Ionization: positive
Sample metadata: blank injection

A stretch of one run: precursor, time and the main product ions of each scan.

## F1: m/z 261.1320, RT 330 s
peak_mz    Height %
=====================
185.015    8
185.889    8
195.018    6
221.046    8
225.948    11
237.028    8
250.983    7
259.177    7
261.131    100

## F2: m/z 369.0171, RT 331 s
peak_mz    Height %
=====================
131.081    59
178.936    53
181.014    51
200.071    53
218.200    45
218.987    39
221.981    45
235.028    53
252.937    35
254.933    69
258.892    71
263.915    69
324.117    53
325.146    45
329.000    100
330.001    65
330.922    47
331.380    71
338.994    45
347.302    47
348.006    67
349.007    76
349.111    43
351.838    55
357.964    41
367.287    45

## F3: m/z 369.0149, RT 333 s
peak_mz    Height %
=====================
84.044     75
113.008    67
203.060    71
207.071    69
247.937    73
255.087    50
256.984    69
266.920    46
275.981    46
287.944    62
289.023    46
300.990    52
313.943    67
321.008    46
323.828    58
326.084    100
328.681    54
334.876    52
337.009    52
338.004    73
338.746    48
348.013    56
348.735    60
349.000    94
351.001    56
358.008    73
359.022    46
367.268    96

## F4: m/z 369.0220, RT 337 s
peak_mz    Height %
=====================
215.060    32
226.014    41
242.978    39
245.935    36
259.083    34
273.908    62
288.986    100
297.341    34
297.727    52
299.805    61
305.016    39
310.998    57
317.199    32
319.003    68
338.845    38
338.994    52
339.682    71
349.000    93
352.799    64
353.960    39
358.305    48
367.143    36
369.018    34

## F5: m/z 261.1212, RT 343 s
peak_mz    Height %
=====================
158.912    47
190.983    69
211.054    100

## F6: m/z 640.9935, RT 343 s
peak_mz    Height %
=====================
176.065    100
212.955    38
220.918    36
224.974    47
244.922    44
263.946    49
301.028    42
359.977    49
425.037    51
456.948    49
469.800    49
563.776    53
578.951    73
582.036    44
597.101    38
602.019    76
627.269    71
640.984    64

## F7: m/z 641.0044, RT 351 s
peak_mz    Height %
=====================
129.042    76
136.929    59
167.047    86
179.945    78
244.881    70
245.945    46
311.919    62
371.946    46
443.723    51
449.301    59
500.041    49
507.035    81
510.990    43
528.043    46
538.848    73
541.336    68
541.992    73
544.823    81
551.030    59
563.112    68
571.025    54
579.009    100
619.944    46
621.349    54
638.991    51

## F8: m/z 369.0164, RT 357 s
peak_mz    Height %
=====================
134.102    46
147.042    34
185.954    49
196.044    54
218.962    40
242.949    26
245.067    42
249.975    55
277.133    31
296.080    43
301.137    29
329.038    34
331.962    55
338.004    100
338.730    26
340.008    51
340.994    32
347.086    35
348.223    34
349.022    71
351.254    40
355.937    25
358.003    42
367.172    34
367.279    28

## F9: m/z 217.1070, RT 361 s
peak_mz    Height %
=====================
137.012    8
161.132    6
171.986    11
188.062    6
217.107    100

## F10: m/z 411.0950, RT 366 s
peak_mz    Height %
=====================
116.986    6
200.010    5
241.147    6
246.921    6
257.064    7
259.949    6
285.109    4
313.267    5
330.947    9
339.101    5
350.190    6
361.003    6
366.346    6
382.396    7
389.040    4
392.066    8
409.124    5
411.096    100

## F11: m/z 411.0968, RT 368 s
peak_mz    Height %
=====================
100.075    10
156.926    7
180.044    7
220.918    7
249.065    8
260.931    7
268.966    8
269.008    5
269.936    7
277.111    12
283.235    7
288.969    10
294.877    5
295.110    10
343.867    9
350.994    7
355.076    6
356.016    6
368.041    8
369.235    10
398.899    6
411.093    100

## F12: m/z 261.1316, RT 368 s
peak_mz    Height %
=====================
116.008    6
152.046    6
180.949    6
243.099    5
258.012    4
261.131    100

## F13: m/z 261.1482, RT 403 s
peak_mz    Height %
=====================
162.103    100
191.144    91
201.000    100
205.080    81

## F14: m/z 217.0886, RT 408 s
peak_mz    Height %
=====================
115.033    100
131.084    56
133.924    67
152.966    54

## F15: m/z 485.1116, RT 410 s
peak_mz    Height %
=====================
104.109    5
216.993    4
280.864    4
301.071    3
314.984    4
383.187    3
385.226    3
406.192    4
436.944    4
445.217    3
462.202    4
465.039    6
465.686    3
485.107    100

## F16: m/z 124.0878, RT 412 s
peak_mz    Height %
=====================
123.094    11
124.088    100

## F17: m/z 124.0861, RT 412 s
peak_mz    Height %
=====================
123.091    14
124.041    7
124.087    100

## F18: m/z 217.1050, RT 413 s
peak_mz    Height %
=====================
83.021     5
121.095    7
191.079    12
217.104    100

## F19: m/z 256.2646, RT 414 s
peak_mz    Height %
=====================
84.959     9
102.093    8
121.027    9
137.097    9
183.106    7
195.090    6
256.265    100

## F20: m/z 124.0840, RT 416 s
peak_mz    Height %
=====================
107.054    100

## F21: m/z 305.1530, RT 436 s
peak_mz    Height %
=====================
80.948     8
127.076    8
142.015    6
167.108    9
193.081    8
219.131    6
261.032    6
268.967    6
303.142    6
305.156    100

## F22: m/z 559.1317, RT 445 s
peak_mz    Height %
=====================
167.064    3
183.079    3
190.933    2
224.073    4
245.074    4
253.112    3
254.151    2
254.956    3
279.021    2
281.306    3
299.059    5
300.090    3
301.220    4
347.058    3
357.069    2
369.031    4
372.099    3
373.097    2
376.969    3
438.037    2
552.744    2
556.454    2
557.194    2
559.132    100

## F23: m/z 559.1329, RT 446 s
peak_mz    Height %
=====================
135.001    2
209.092    3
223.067    2
224.079    2
225.031    2
225.061    2
240.944    2
256.056    2
260.115    2
299.084    2
300.071    4
327.036    2
352.901    2
356.064    3
373.109    4
374.124    2
375.084    3
418.925    2
448.147    2
522.182    2
551.924    3
559.135    100

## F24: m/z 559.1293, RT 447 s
peak_mz    Height %
=====================
124.050    4
146.000    3
195.112    4
196.991    5
201.034    3
207.036    3
223.072    5
226.049    4
230.997    4
254.830    4
266.998    7
269.987    3
283.036    4
287.008    4
352.977    4
355.056    4
372.100    7
373.106    3
374.106    3
431.036    3
499.048    4
559.131    100

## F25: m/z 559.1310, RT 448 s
peak_mz    Height %
=====================
125.099    7
171.017    11
202.859    7
210.027    6
223.065    5
225.040    7
252.991    7
255.083    9
286.004    5
301.219    9
342.933    6
373.103    11
374.790    7
447.112    6
469.473    7
485.136    9
498.077    6
533.301    7
557.335    6
559.132    100

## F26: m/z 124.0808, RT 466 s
peak_mz    Height %
=====================
83.061     56
107.062    100
115.966    40

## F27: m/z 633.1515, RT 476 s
peak_mz    Height %
=====================
89.068     5
133.086    5
225.056    4
261.132    3
284.817    4
285.030    6
288.008    4
294.967    3
296.776    4
299.059    8
357.069    4
359.026    10
372.104    8
373.081    7
443.995    3
448.547    3
481.913    4
512.886    4
587.433    5
587.941    3
614.009    4
624.016    7
631.453    4
633.150    100

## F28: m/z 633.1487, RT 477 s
peak_mz    Height %
=====================
80.946     2
129.051    2
167.058    3
177.119    2
195.102    3
200.976    2
223.073    4
225.046    4
226.042    2
283.110    2
286.001    2
296.006    2
317.174    2
324.978    2
344.983    2
357.074    5
371.112    3
372.110    2
373.116    3
374.086    2
374.114    2
445.118    2
447.134    2
463.114    2
516.191    2
612.881    2
617.988    3
633.150    100

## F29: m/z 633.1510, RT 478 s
peak_mz    Height %
=====================
140.903    2
153.105    2
226.951    3
242.854    2
270.977    1
285.017    2
286.008    2
294.022    1
300.070    4
302.062    3
334.875    2
355.076    3
357.038    2
357.075    3
358.064    2
360.064    2
372.095    2
373.105    1
374.088    2
377.333    2
399.870    2
403.299    2
495.840    2
511.083    2
573.013    2
588.154    2
602.574    2
633.152    100

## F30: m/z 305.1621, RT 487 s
peak_mz    Height %
=====================
147.081    30
163.905    42
188.968    27
246.888    31
269.820    42
303.145    100
